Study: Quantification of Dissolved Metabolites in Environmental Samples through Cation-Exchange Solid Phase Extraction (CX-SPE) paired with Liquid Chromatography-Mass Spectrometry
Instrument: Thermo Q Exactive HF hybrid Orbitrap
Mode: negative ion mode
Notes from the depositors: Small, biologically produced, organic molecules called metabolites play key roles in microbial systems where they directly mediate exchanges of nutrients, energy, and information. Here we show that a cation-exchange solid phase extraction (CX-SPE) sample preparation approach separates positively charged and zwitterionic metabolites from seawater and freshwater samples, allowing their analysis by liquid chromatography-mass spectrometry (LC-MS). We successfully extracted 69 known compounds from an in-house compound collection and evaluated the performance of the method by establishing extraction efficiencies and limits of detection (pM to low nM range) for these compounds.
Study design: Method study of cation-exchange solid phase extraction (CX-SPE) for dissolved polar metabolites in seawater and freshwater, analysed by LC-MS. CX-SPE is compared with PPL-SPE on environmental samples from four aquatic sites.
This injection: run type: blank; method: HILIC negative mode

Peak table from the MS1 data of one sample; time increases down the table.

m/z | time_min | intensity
174.078 | 3.55 | 1.5e5
135.056 | 3.55 | 1.5e5
200.094 | 3.55 | 1.4e5
161.046 | 3.55 | 1.4e5
191.093 | 3.55 | 1.3e5
158.046 | 3.55 | 1.3e5
104.024 | 3.55 | 1.3e5
188.094 | 3.55 | 1.2e5
115.029 | 3.55 | 1.2e5
165.078 | 3.55 | 1.2e5
169.052 | 3.55 | 1.2e5
148.062 | 3.55 | 1.1e5
146.035 | 3.55 | 1.1e5
158.072 | 3.55 | 1.1e5
203.093 | 3.55 | 1.1e5
155.035 | 3.55 | 9.3e4
110.043 | 3.55 | 9.2e4
127.050 | 3.55 | 9.0e4
152.046 | 3.55 | 9.0e4
122.071 | 3.55 | 8.6e4
139.050 | 3.55 | 7.0e4
237.090 | 3.55 | 6.7e4
141.074 | 3.55 | 6.7e4
218.105 | 3.55 | 6.5e4
251.105 | 3.55 | 5.5e4
176.057 | 3.55 | 5.1e4
112.051 | 3.55 | 4.9e4
248.080 | 3.55 | 4.5e4
213.015 | 3.55 | 3.4e4
257.240 | 3.56 | 4.7e4
126.904 | 3.56 | 3.9e4
88.039 | 3.56 | 3.4e4
166.014 | 3.59 | 3.6e4
69.008 | 3.61 | 1.6e5
160.051 | 3.61 | 1.3e5
165.078 | 3.61 | 9.7e4
93.008 | 3.62 | 2.4e5
144.056 | 3.62 | 2.2e5
116.024 | 3.62 | 1.9e5
202.073 | 3.62 | 1.5e5
156.056 | 3.62 | 1.5e5
185.083 | 3.62 | 1.4e5
210.079 | 3.62 | 1.2e5
225.089 | 3.62 | 1.1e5
161.046 | 3.62 | 1.1e5
133.040 | 3.62 | 1.1e5
164.082 | 3.62 | 8.6e4
239.106 | 3.62 | 8.2e4
169.052 | 3.62 | 7.7e4
176.082 | 3.62 | 7.4e4
227.105 | 3.62 | 6.8e4
243.100 | 3.62 | 6.7e4
199.073 | 3.62 | 6.6e4
151.062 | 3.62 | 6.5e4
146.054 | 3.62 | 5.7e4
197.083 | 3.62 | 5.6e4
100.960 | 3.62 | 5.3e4
182.047 | 3.62 | 5.2e4
187.073 | 3.62 | 4.6e4
178.062 | 3.62 | 4.6e4
172.070 | 3.62 | 4.0e4
195.953 | 3.64 | 3.8e4
137.046 | 3.66 | 6.1e4
328.156 | 3.66 | 4.8e4
254.104 | 3.66 | 4.1e4
96.044 | 3.66 | 4.1e4
223.798 | 3.66 | 3.8e4
269.249 | 3.66 | 3.8e4
116.034 | 3.66 | 3.6e4
95.951 | 3.69 | 1.7e5
284.941 | 3.69 | 3.6e4
79.956 | 3.70 | 2.2e5
207.087 | 3.70 | 1.1e5
76.987 | 3.70 | 1.0e5
61.998 | 3.70 | 7.1e4
233.155 | 3.70 | 6.1e4
228.070 | 3.70 | 5.4e4
157.086 | 3.70 | 5.0e4
111.974 | 3.70 | 4.0e4
159.030 | 3.70 | 3.9e4
151.039 | 3.70 | 3.7e4
162.067 | 3.72 | 2.1e5
135.055 | 3.72 | 1.1e5
191.057 | 3.72 | 6.4e4
228.205 | 3.72 | 4.9e4
211.912 | 3.73 | 8.7e4
129.055 | 3.73 | 6.9e4
119.048 | 3.73 | 3.7e4
84.950 | 3.75 | 1.9e5
312.173 | 3.75 | 5.8e4
134.972 | 3.75 | 4.0e4
366.036 | 3.75 | 3.5e4
103.039 | 3.77 | 1.6e5
94.997 | 3.77 | 4.2e4
207.050 | 3.77 | 3.5e4
288.910 | 3.78 | 5.3e4
125.899 | 3.80 | 1.1e5
162.030 | 3.80 | 3.6e4
94.004 | 3.80 | 3.5e4
176.094 | 3.81 | 3.7e4
